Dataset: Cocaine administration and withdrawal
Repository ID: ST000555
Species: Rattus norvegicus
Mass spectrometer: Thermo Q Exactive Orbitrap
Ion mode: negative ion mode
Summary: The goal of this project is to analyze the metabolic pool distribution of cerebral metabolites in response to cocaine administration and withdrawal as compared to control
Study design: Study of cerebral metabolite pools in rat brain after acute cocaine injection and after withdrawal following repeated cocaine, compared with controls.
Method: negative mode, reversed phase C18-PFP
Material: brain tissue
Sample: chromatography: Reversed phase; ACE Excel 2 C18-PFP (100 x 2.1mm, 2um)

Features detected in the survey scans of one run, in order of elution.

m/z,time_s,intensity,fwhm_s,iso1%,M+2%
475.4,352,1.0e4,8,-,-
441.2,352,9.8e3,6,-,-
972.9,352,9.7e3,10,-,-
908.5,352,7.7e3,3,-,-
962.8,352,7.5e3,6,-,-
577.9,352,6.4e3,4,-,-
341.3,352,1.6e4,3,-,-
629.5,352,1.5e4,11,-,-
871.2,352,1.3e4,3,68,-
265.3,352,1.2e4,6,-,-
93.0,352,1.1e4,10,-,-
892.6,352,1.0e4,13,-,-
507.5,352,8.8e3,2,-,-
545.3,352,7.9e3,2,-,-
452.6,352,7.8e3,4,-,-
351.2,352,3.8e4,1,-,-
902.3,352,3.7e4,13,-,-
897.2,352,3.3e4,6,62,-
657.9,352,2.2e4,5,-,-
926.3,352,1.8e4,6,49,-
864.3,352,1.8e4,7,-,-
803.2,352,1.6e4,6,-,-
716.9,352,1.4e4,2,-,-
681.5,352,1.3e4,3,-,-
961.5,352,1.2e4,3,-,-
693.2,352,1.1e4,3,-,-
474.5,352,1.0e4,5,-,-
952.2,352,9.0e3,7,-,-
933.7,352,8.9e3,8,-,-
746.5,352,8.2e3,3,-,-
508.6,352,7.4e3,3,-,-
723.0,352,7.3e3,3,-,-
438.9,352,7.0e3,3,-,-
779.0,352,6.6e3,6,-,-
186.0,352,6.3e3,4,-,-
627.3,353,3.6e4,23,-,-
712.5,353,2.7e4,6,-,-
795.9,353,2.1e4,2,-,-
624.0,353,1.6e4,3,-,-
910.8,353,1.0e4,5,-,-
917.1,353,9.9e3,3,-,-
963.6,353,8.9e3,6,-,-
669.4,353,8.7e3,3,-,-
748.6,353,8.2e3,4,-,-
642.5,353,7.8e3,5,-,-
695.2,353,7.1e3,6,-,-
529.7,353,6.7e3,3,-,-
997.4,353,6.3e3,3,-,-
782.5,353,5.6e3,8,-,-
786.5,353,4.2e4,6,53,27
656.6,353,3.4e4,11,-,-
622.7,353,3.1e4,3,-,-
897.8,353,2.5e4,3,-,-
518.5,353,2.2e4,20,-,-
492.4,353,1.7e4,2,-,-
401.5,353,1.1e4,3,-,-
957.0,353,1.0e4,3,-,-
955.3,353,1.0e4,3,-,-
967.8,353,9.1e3,7,-,-
939.7,353,8.6e3,2,-,-
250.3,353,7.8e3,4,-,-
653.8,353,7.5e3,3,-,-
907.5,353,7.4e3,6,-,-
343.3,353,6.7e3,7,-,-
803.7,353,6.2e3,4,-,-
830.2,353,5.8e3,5,-,-
853.5,353,5.8e3,5,-,-
172.3,353,5.7e3,5,-,-
903.4,354,2.8e4,12,-,-
539.6,354,2.2e4,10,-,-
959.7,354,1.8e4,3,-,-
691.3,354,1.3e4,5,-,-
610.3,354,1.3e4,5,-,-
810.6,354,1.1e4,6,-,-
935.8,354,1.1e4,3,-,-
429.2,354,1.0e4,3,-,-
213.1,354,1.0e4,8,-,-
621.2,354,9.9e3,4,-,-
792.7,354,9.6e3,10,-,-
882.0,354,9.5e3,3,-,-
995.0,354,8.6e3,5,-,-
741.9,354,6.3e3,4,-,-
820.2,354,4.7e4,13,63,-
632.7,354,4.7e4,6,-,-
904.4,354,4.4e4,3,-,-
901.3,354,3.8e4,10,-,-
606.2,354,2.9e4,3,59,-
619.9,354,2.5e4,5,-,-
628.3,354,1.9e4,2,-,-
375.1,354,1.7e4,2,-,-
578.6,354,1.5e4,2,-,-
894.4,354,8.4e3,3,-,-
810.0,354,8.2e3,3,-,-
921.2,354,7.8e3,7,-,-
466.5,354,7.5e3,5,-,-
231.2,354,5.6e3,5,-,-
842.2,354,5.5e3,2,-,-
552.7,354,5.4e3,4,-,-
891.3,354,4.0e4,5,-,-
400.1,354,2.4e4,3,-,-
